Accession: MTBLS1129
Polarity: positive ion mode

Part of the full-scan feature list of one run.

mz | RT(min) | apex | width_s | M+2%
662.206 | 4.10 | 8.5e4 | 2 | -
665.612 | 4.11 | 3.2e5 | 2 | -
664.620 | 4.11 | 2.9e5 | 2 | -
664.820 | 4.11 | 2.6e5 | 2 | -
665.813 | 4.11 | 2.4e5 | 2 | -
665.411 | 4.11 | 2.1e5 | 2 | -
666.606 | 4.11 | 1.9e5 | 2 | -
564.850 | 4.11 | 1.9e5 | 2 | -
557.511 | 4.11 | 1.9e5 | 3 | -
558.672 | 4.11 | 1.8e5 | 2 | -
550.173 | 4.11 | 1.7e5 | 2 | -
557.028 | 4.11 | 1.7e5 | 2 | -
664.419 | 4.11 | 1.6e5 | 2 | -
666.807 | 4.11 | 1.5e5 | 2 | -
665.021 | 4.11 | 1.5e5 | 2 | -
666.404 | 4.11 | 1.3e5 | 2 | -
826.267 | 4.11 | 1.1e5 | 2 | -
826.519 | 4.11 | 1.1e5 | 2 | -
554.674 | 4.11 | 1.1e5 | 3 | -
558.014 | 4.11 | 1.1e5 | 2 | -
555.670 | 4.11 | 1.0e5 | 2 | -
554.023 | 4.11 | 9.0e4 | 2 | -
557.192 | 4.11 | 8.6e4 | 2 | -
661.415 | 4.11 | 8.2e4 | 1 | -
671.009 | 4.11 | 7.7e4 | 2 | -
674.416 | 4.12 | 2.7e5 | 2 | -
565.017 | 4.12 | 2.6e5 | 2 | -
673.426 | 4.12 | 2.5e5 | 2 | -
673.628 | 4.12 | 2.1e5 | 2 | -
674.618 | 4.12 | 2.1e5 | 2 | -
674.215 | 4.12 | 2.0e5 | 2 | -
565.850 | 4.12 | 1.9e5 | 2 | -
565.681 | 4.12 | 1.8e5 | 2 | -
562.178 | 4.12 | 1.4e5 | 2 | -
673.224 | 4.12 | 1.4e5 | 2 | -
673.826 | 4.12 | 1.3e5 | 2 | -
674.818 | 4.12 | 1.2e5 | 2 | -
562.013 | 4.12 | 1.2e5 | 2 | -
837.272 | 4.12 | 1.2e5 | 2 | -
564.529 | 4.12 | 1.1e5 | 2 | -
564.029 | 4.12 | 1.1e5 | 2 | -
566.679 | 4.12 | 1.1e5 | 2 | -
554.843 | 4.12 | 1.1e5 | 2 | -
561.528 | 4.12 | 1.0e5 | 2 | -
838.513 | 4.12 | 9.3e4 | 2 | -
568.855 | 4.12 | 8.7e4 | 2 | -
561.355 | 4.12 | 8.2e4 | 2 | -
670.015 | 4.12 | 8.1e4 | 2 | -
683.222 | 4.12 | 2.6e5 | 2 | -
573.186 | 4.12 | 2.4e5 | 2 | -
572.188 | 4.12 | 2.3e5 | 2 | -
682.232 | 4.12 | 2.2e5 | 2 | -
682.432 | 4.12 | 2.1e5 | 2 | -
572.530 | 4.12 | 2.1e5 | 2 | -
683.421 | 4.12 | 2.1e5 | 2 | -
571.532 | 4.12 | 2.1e5 | 2 | -
683.022 | 4.12 | 1.8e5 | 2 | -
571.698 | 4.12 | 1.7e5 | 2 | -
682.028 | 4.12 | 1.3e5 | 2 | -
569.518 | 4.12 | 1.3e5 | 2 | -
683.623 | 4.12 | 1.2e5 | 2 | -
578.873 | 4.12 | 1.2e5 | 2 | -
568.688 | 4.12 | 1.2e5 | 2 | -
682.632 | 4.12 | 1.2e5 | 2 | -
848.284 | 4.12 | 1.1e5 | 2 | -
849.517 | 4.12 | 1.0e5 | 2 | -
569.352 | 4.12 | 1.0e5 | 2 | -
573.519 | 4.12 | 1.0e5 | 2 | -
574.178 | 4.12 | 9.9e4 | 2 | -
848.528 | 4.12 | 8.8e4 | 2 | -
566.504 | 4.12 | 8.2e4 | 2 | -
570.182 | 4.12 | 8.1e4 | 2 | -
679.023 | 4.12 | 7.9e4 | 2 | -
849.766 | 4.12 | 7.7e4 | 2 | -
678.821 | 4.12 | 7.7e4 | 1 | -
571.864 | 4.12 | 7.6e4 | 1 | -
568.533 | 4.12 | 7.6e4 | 2 | -
579.694 | 4.13 | 2.8e5 | 2 | -
692.027 | 4.13 | 2.5e5 | 2 | -
572.354 | 4.13 | 2.3e5 | 3 | -
691.037 | 4.13 | 2.2e5 | 2 | -
692.231 | 4.13 | 2.1e5 | 2 | -
580.520 | 4.13 | 2.0e5 | 2 | -
691.239 | 4.13 | 2.0e5 | 2 | -
579.040 | 4.13 | 1.8e5 | 2 | -
580.036 | 4.13 | 1.5e5 | 2 | -
580.357 | 4.13 | 1.4e5 | 2 | -
692.426 | 4.13 | 1.3e5 | 2 | -
576.856 | 4.13 | 1.2e5 | 2 | -
576.687 | 4.13 | 1.2e5 | 2 | -
693.223 | 4.13 | 1.2e5 | 2 | -
576.197 | 4.13 | 1.2e5 | 1 | -
691.438 | 4.13 | 1.1e5 | 2 | -
690.832 | 4.13 | 1.0e5 | 2 | -
578.702 | 4.13 | 9.9e4 | 2 | -
564.684 | 4.13 | 9.7e4 | 2 | -
859.286 | 4.13 | 9.1e4 | 2 | -
860.524 | 4.13 | 8.7e4 | 2 | -
580.855 | 4.13 | 8.6e4 | 2 | -
587.861 | 4.13 | 2.0e5 | 2 | -
701.034 | 4.13 | 1.9e5 | 2 | -
579.525 | 4.13 | 1.9e5 | 2 | -
586.206 | 4.13 | 1.8e5 | 2 | -
699.842 | 4.13 | 1.8e5 | 2 | -
700.043 | 4.13 | 1.7e5 | 2 | -
691.826 | 4.13 | 1.6e5 | 2 | -
584.193 | 4.13 | 1.4e5 | 2 | -
586.043 | 4.13 | 1.1e5 | 2 | -
701.232 | 4.13 | 1.1e5 | 2 | -
700.243 | 4.13 | 1.1e5 | 2 | -
699.637 | 4.13 | 9.8e4 | 2 | -
577.681 | 4.13 | 9.6e4 | 1 | -
583.542 | 4.13 | 9.3e4 | 2 | -
696.435 | 4.13 | 7.6e4 | 2 | -
587.031 | 4.14 | 2.7e5 | 2 | -
700.830 | 4.14 | 2.2e5 | 3 | -
593.548 | 4.14 | 2.0e5 | 2 | -
593.712 | 4.14 | 1.9e5 | 2 | -
586.865 | 4.14 | 1.8e5 | 2 | -
709.838 | 4.14 | 1.8e5 | 2 | -
708.647 | 4.14 | 1.6e5 | 2 | -
700.634 | 4.14 | 1.5e5 | 2 | -
590.701 | 4.14 | 1.3e5 | 3 | -
587.364 | 4.14 | 1.2e5 | 2 | -
710.045 | 4.14 | 9.7e4 | 2 | -
586.701 | 4.14 | 9.2e4 | 2 | -
709.048 | 4.14 | 9.0e4 | 2 | -
585.190 | 4.14 | 8.9e4 | 2 | -
584.024 | 4.14 | 8.7e4 | 2 | -
708.447 | 4.14 | 8.2e4 | 2 | -
591.048 | 4.14 | 8.1e4 | 2 | -
585.028 | 4.14 | 8.0e4 | 2 | -
870.290 | 4.14 | 7.7e4 | 2 | -
594.370 | 4.14 | 2.8e5 | 2 | -
594.203 | 4.14 | 2.4e5 | 2 | -
595.199 | 4.14 | 2.3e5 | 2 | -
709.636 | 4.14 | 1.9e5 | 2 | -
600.883 | 4.14 | 1.7e5 | 2 | -
708.847 | 4.14 | 1.6e5 | 2 | -
595.030 | 4.14 | 1.6e5 | 2 | -
602.048 | 4.14 | 1.5e5 | 2 | -
718.643 | 4.14 | 1.4e5 | 2 | -
591.362 | 4.14 | 1.4e5 | 3 | -
591.531 | 4.14 | 1.3e5 | 1 | -
598.208 | 4.14 | 1.2e5 | 2 | -
709.436 | 4.14 | 1.2e5 | 3 | -
598.868 | 4.14 | 1.1e5 | 2 | -
599.700 | 4.14 | 1.1e5 | 2 | -
596.196 | 4.14 | 1.1e5 | 2 | -
600.712 | 4.14 | 1.1e5 | 2 | -
599.038 | 4.14 | 1.0e5 | 2 | -
593.374 | 4.14 | 7.8e4 | 2 | -
601.706 | 4.15 | 3.0e5 | 2 | -
601.053 | 4.15 | 2.1e5 | 2 | -
718.445 | 4.15 | 1.6e5 | 2 | -
717.451 | 4.15 | 1.5e5 | 2 | -
609.379 | 4.15 | 1.5e5 | 2 | -
606.204 | 4.15 | 1.4e5 | 2 | -
717.654 | 4.15 | 1.4e5 | 2 | -
602.369 | 4.15 | 1.3e5 | 2 | -
727.448 | 4.15 | 1.2e5 | 2 | -
718.240 | 4.15 | 1.1e5 | 2 | -
605.557 | 4.15 | 1.1e5 | 2 | -
719.434 | 4.15 | 9.5e4 | 2 | -
598.052 | 4.15 | 8.7e4 | 2 | -
609.557 | 4.15 | 8.6e4 | 2 | -
605.377 | 4.15 | 8.2e4 | 2 | -
727.648 | 4.15 | 8.2e4 | 2 | -
717.855 | 4.15 | 7.6e4 | 2 | -
609.046 | 4.15 | 2.8e5 | 2 | -
616.382 | 4.15 | 2.4e5 | 2 | -
608.218 | 4.15 | 2.0e5 | 2 | -
609.875 | 4.15 | 1.8e5 | 2 | -
608.875 | 4.15 | 1.8e5 | 2 | -
615.722 | 4.15 | 1.7e5 | 2 | -
726.257 | 4.15 | 1.6e5 | 2 | -
727.247 | 4.15 | 1.5e5 | 2 | -
726.456 | 4.15 | 1.3e5 | 2 | -
608.057 | 4.15 | 1.3e5 | 2 | -
613.710 | 4.15 | 1.2e5 | 2 | -
610.704 | 4.15 | 1.2e5 | 2 | 94
736.254 | 4.15 | 1.2e5 | 2 | -
608.712 | 4.15 | 1.1e5 | 2 | -
727.048 | 4.15 | 9.3e4 | 2 | -
606.040 | 4.15 | 9.2e4 | 2 | -
620.218 | 4.15 | 8.9e4 | 2 | -
726.658 | 4.15 | 7.9e4 | 2 | -
617.213 | 4.16 | 2.1e5 | 2 | -
616.217 | 4.16 | 1.8e5 | 2 | -
615.559 | 4.16 | 1.8e5 | 2 | -
623.554 | 4.16 | 1.6e5 | 2 | -
617.377 | 4.16 | 1.5e5 | 2 | -
736.052 | 4.16 | 1.4e5 | 2 | -
622.896 | 4.16 | 1.4e5 | 2 | -
735.263 | 4.16 | 1.1e5 | 2 | -
743.868 | 4.16 | 1.1e5 | 2 | -
736.452 | 4.16 | 9.6e4 | 2 | -
735.853 | 4.16 | 8.9e4 | 2 | -
620.879 | 4.16 | 8.5e4 | 2 | -
615.385 | 4.16 | 8.5e4 | 2 | -
618.202 | 4.16 | 8.5e4 | 2 | -
735.463 | 4.16 | 8.1e4 | 2 | -
737.045 | 4.16 | 7.8e4 | 2 | -
613.058 | 4.16 | 7.7e4 | 2 | -
623.718 | 4.16 | 2.8e5 | 2 | 20
623.064 | 4.16 | 1.8e5 | 2 | -
630.890 | 4.16 | 1.2e5 | 2 | -
744.860 | 4.16 | 1.1e5 | 2 | -
630.400 | 4.16 | 1.1e5 | 2 | -
744.069 | 4.16 | 1.1e5 | 2 | -
745.057 | 4.16 | 1.0e5 | 2 | -
628.218 | 4.16 | 1.0e5 | 2 | -
624.381 | 4.16 | 1.0e5 | 2 | -
753.867 | 4.16 | 9.3e4 | 2 | -
752.871 | 4.16 | 8.9e4 | 2 | -
622.725 | 4.16 | 8.8e4 | 2 | -
630.074 | 4.16 | 8.6e4 | 2 | -
621.712 | 4.16 | 7.7e4 | 2 | -
631.061 | 4.17 | 2.2e5 | 2 | -
637.576 | 4.17 | 1.6e5 | 2 | -
630.234 | 4.17 | 1.6e5 | 2 | -
637.739 | 4.17 | 1.3e5 | 2 | -
631.886 | 4.17 | 1.2e5 | 2 | -
631.392 | 4.17 | 1.1e5 | 2 | -
753.666 | 4.17 | 1.1e5 | 2 | -
752.667 | 4.17 | 8.9e4 | 2 | -
761.676 | 4.17 | 8.7e4 | 2 | -
632.714 | 4.17 | 8.0e4 | 2 | -
550.625 | 4.17 | 7.8e4 | 2 | -
634.728 | 4.17 | 7.6e4 | 2 | -
638.396 | 4.17 | 1.9e5 | 2 | -
638.228 | 4.17 | 1.5e5 | 2 | -
639.226 | 4.17 | 1.5e5 | 2 | 31
639.394 | 4.17 | 1.0e5 | 2 | -
646.067 | 4.17 | 8.6e4 | 2 | -
762.467 | 4.17 | 8.3e4 | 2 | -
762.670 | 4.17 | 8.3e4 | 2 | -
549.775 | 4.17 | 7.8e4 | 2 | -
639.560 | 4.17 | 7.6e4 | 2 | -
645.734 | 4.18 | 1.7e5 | 2 | -
645.079 | 4.18 | 1.3e5 | 2 | -
645.567 | 4.18 | 1.1e5 | 2 | -
644.910 | 4.18 | 9.4e4 | 2 | -
653.400 | 4.18 | 8.2e4 | 2 | -
556.062 | 4.18 | 7.6e4 | 2 | -
660.407 | 4.18 | 1.2e5 | 2 | -
652.245 | 4.18 | 1.1e5 | 2 | -
652.906 | 4.18 | 1.0e5 | 3 | -
660.240 | 4.18 | 1.0e5 | 2 | -
568.785 | 4.18 | 9.8e4 | 2 | -
659.752 | 4.18 | 9.4e4 | 2 | -
653.409 | 4.18 | 9.0e4 | 2 | -
562.353 | 4.18 | 8.9e4 | 2 | -
562.498 | 4.18 | 8.3e4 | 2 | -
569.351 | 4.18 | 8.0e4 | 2 | -
563.062 | 4.18 | 7.8e4 | 2 | -
667.746 | 4.19 | 1.3e5 | 2 | -
653.236 | 4.19 | 1.1e5 | 3 | -
574.938 | 4.19 | 1.0e5 | 2 | -
661.237 | 4.19 | 1.0e5 | 2 | -
659.586 | 4.19 | 9.9e4 | 2 | -
568.639 | 4.19 | 9.2e4 | 2 | -
667.092 | 4.19 | 8.9e4 | 2 | -
575.637 | 4.19 | 8.7e4 | 2 | -
653.902 | 4.19 | 8.3e4 | 2 | -
575.070 | 4.19 | 9.1e4 | 2 | -
575.785 | 4.19 | 8.5e4 | 2 | -
587.654 | 4.20 | 9.0e4 | 2 | -
587.796 | 4.20 | 8.5e4 | 2 | -
675.084 | 4.20 | 7.8e4 | 2 | -
593.802 | 4.20 | 8.9e4 | 2 | -
593.946 | 4.20 | 8.6e4 | 2 | -
600.803 | 4.21 | 7.9e4 | 2 | -
435.167 | 4.28 | 1.8e5 | 3 | 45
187.126 | 4.28 | 8.4e4 | 2 | -
261.110 | 4.40 | 1.2e5 | 3 | -
214.919 | 4.51 | 9.7e5 | 1 | -
84.960 | 4.51 | 8.4e5 | 1 | -
344.878 | 4.51 | 1.8e5 | 1 | -
232.929 | 4.51 | 1.0e5 | 1 | -
158.154 | 4.66 | 1.3e5 | 2 | -
355.263 | 4.83 | 2.3e5 | 2 | 3
274.273 | 4.90 | 5.6e5 | 2 | 1
290.271 | 4.95 | 1.0e5 | 2 | 2
214.919 | 5.01 | 9.3e5 | 1 | -
84.960 | 5.01 | 8.6e5 | 1 | -
186.923 | 5.01 | 1.9e5 | 3 | -
232.929 | 5.01 | 1.0e5 | 1 | -
125.987 | 5.02 | 1.8e5 | 106 | -
242.285 | 5.12 | 2.1e5 | 2 | -
459.247 | 5.45 | 8.9e5 | 3 | 2
475.221 | 5.45 | 2.1e5 | 3 | 7
214.919 | 5.51 | 9.5e5 | 1 | -
84.960 | 5.51 | 8.1e5 | 1 | -
186.923 | 5.51 | 1.9e5 | 2 | -
232.929 | 5.51 | 1.1e5 | 1 | -
354.284 | 5.62 | 1.1e5 | 3 | 2
359.239 | 5.62 | 9.2e4 | 3 | 3
337.105 | 5.62 | 3.5e5 | 3 | 2
468.309 | 5.63 | 1.2e5 | 3 | 3
282.281 | 5.72 | 3.8e5 | 3 | -
494.326 | 5.80 | 2.7e5 | 3 | 3
372.312 | 5.82 | 1.5e5 | 2 | -
299.220 | 5.84 | 1.2e5 | 3 | 2
520.340 | 5.91 | 9.0e4 | 3 | 4
398.328 | 5.98 | 9.2e4 | 4 | 4
478.294 | 6.00 | 3.0e5 | 3 | 3
502.292 | 6.00 | 9.9e4 | 3 | 6
214.919 | 6.01 | 8.6e5 | 1 | -
84.960 | 6.01 | 7.2e5 | 1 | -
232.929 | 6.01 | 9.3e4 | 1 | -
520.341 | 6.02 | 1.4e6 | 3 | 2
279.647 | 6.02 | 2.1e5 | 3 | -
544.342 | 6.02 | 1.9e5 | 3 | 3
542.322 | 6.02 | 1.7e5 | 2 | -
104.107 | 6.02 | 1.0e5 | 4 | -
448.344 | 6.10 | 1.0e5 | 3 | 4
424.342 | 6.12 | 3.5e5 | 3 | 3
496.342 | 6.17 | 7.4e5 | 3 | 2
518.322 | 6.17 | 1.1e5 | 2 | -
267.648 | 6.17 | 1.1e5 | 3 | -
269.210 | 6.27 | 1.3e5 | 3 | -
313.236 | 6.27 | 5.6e5 | 2 | -
454.295 | 6.28 | 1.0e6 | 3 | 2
708.487 | 6.28 | 1.9e5 | 3 | 6
476.274 | 6.28 | 9.3e4 | 3 | -
246.626 | 6.28 | 8.9e4 | 2 | -
436.282 | 6.28 | 8.6e4 | 3 | 3
357.263 | 6.28 | 8.1e4 | 3 | -
664.462 | 6.30 | 2.9e5 | 3 | 5
494.290 | 6.30 | 7.5e4 | 2 | -
496.345 | 6.31 | 4.8e6 | 4 | 7
518.322 | 6.31 | 2.0e6 | 3 | 2
496.567 | 6.31 | 5.6e5 | 3 | -
534.296 | 6.31 | 1.3e5 | 3 | 7
518.555 | 6.31 | 9.3e4 | 3 | -
267.648 | 6.32 | 1.1e6 | 3 | -
515.317 | 6.32 | 4.2e5 | 2 | -
580.292 | 6.32 | 2.0e5 | 3 | -
496.745 | 6.32 | 2.0e5 | 3 | -
496.854 | 6.32 | 1.4e5 | 3 | -
478.330 | 6.32 | 9.9e4 | 3 | -
497.858 | 6.32 | 9.4e4 | 3 | -
459.249 | 6.32 | 8.7e4 | 3 | 3
276.654 | 6.32 | 8.3e4 | 3 | -
625.394 | 6.32 | 8.1e4 | 3 | 5
620.435 | 6.32 | 4.0e5 | 3 | 4
339.290 | 6.32 | 7.9e4 | 3 | -
480.310 | 6.33 | 1.4e5 | 3 | 3
576.409 | 6.34 | 5.0e5 | 3 | 4
104.107 | 6.34 | 1.2e5 | 6 | -
581.367 | 6.34 | 9.3e4 | 3 | 5
522.355 | 6.35 | 3.9e5 | 3 | 3
532.387 | 6.35 | 4.9e5 | 3 | -
537.342 | 6.35 | 1.3e5 | 3 | 4
400.345 | 6.37 | 1.7e6 | 3 | 2
488.357 | 6.37 | 2.9e5 | 3 | 3
493.315 | 6.37 | 2.0e5 | 3 | 3
400.546 | 6.37 | 8.2e4 | 3 | -
449.289 | 6.38 | 2.2e5 | 3 | 3
444.332 | 6.38 | 1.4e5 | 3 | 3
405.261 | 6.38 | 2.3e5 | 3 | 2
361.235 | 6.38 | 1.5e5 | 3 | 3
475.213 | 6.44 | 1.9e5 | 3 | -
518.257 | 6.44 | 1.6e5 | 3 | -
480.310 | 6.45 | 3.0e6 | 3 | 2
502.292 | 6.45 | 3.0e5 | 3 | -
259.634 | 6.45 | 2.2e5 | 3 | -
462.298 | 6.45 | 2.0e5 | 3 | 3
339.291 | 6.45 | 1.6e5 | 3 | 2
480.530 | 6.45 | 1.5e5 | 3 | -
520.308 | 6.46 | 8.5e4 | 3 | -
426.359 | 6.47 | 2.4e6 | 3 | 2
426.569 | 6.47 | 1.2e5 | 3 | -
522.359 | 6.47 | 4.9e6 | 3 | 4
544.337 | 6.47 | 1.5e6 | 4 | 2
280.657 | 6.47 | 4.7e5 | 3 | -
522.589 | 6.47 | 3.4e5 | 3 | -
522.771 | 6.47 | 1.2e5 | 3 | -
522.883 | 6.47 | 8.1e4 | 3 | -
438.301 | 6.48 | 4.4e6 | 4 | 4
438.511 | 6.48 | 2.8e5 | 3 | -
499.800 | 6.48 | 8.6e4 | 3 | -
482.361 | 6.48 | 4.5e5 | 3 | 2
460.281 | 6.48 | 3.5e5 | 4 | -
238.627 | 6.48 | 2.3e5 | 4 | -
476.247 | 6.48 | 1.5e5 | 4 | -
433.203 | 6.48 | 1.4e5 | 4 | -
438.678 | 6.48 | 1.1e5 | 3 | -
504.344 | 6.48 | 9.6e4 | 4 | -
457.274 | 6.48 | 9.2e4 | 3 | -
104.107 | 6.50 | 8.6e4 | 10 | -
214.919 | 6.51 | 9.0e5 | 1 | -
84.960 | 6.51 | 7.7e5 | 1 | -
232.929 | 6.51 | 9.9e4 | 2 | -
383.206 | 6.55 | 3.4e5 | 3 | 2
125.987 | 6.57 | 1.0e5 | 30 | -
452.374 | 6.58 | 1.1e5 | 3 | 4
464.315 | 6.63 | 1.8e6 | 3 | 3
486.296 | 6.63 | 8.5e4 | 4 | -
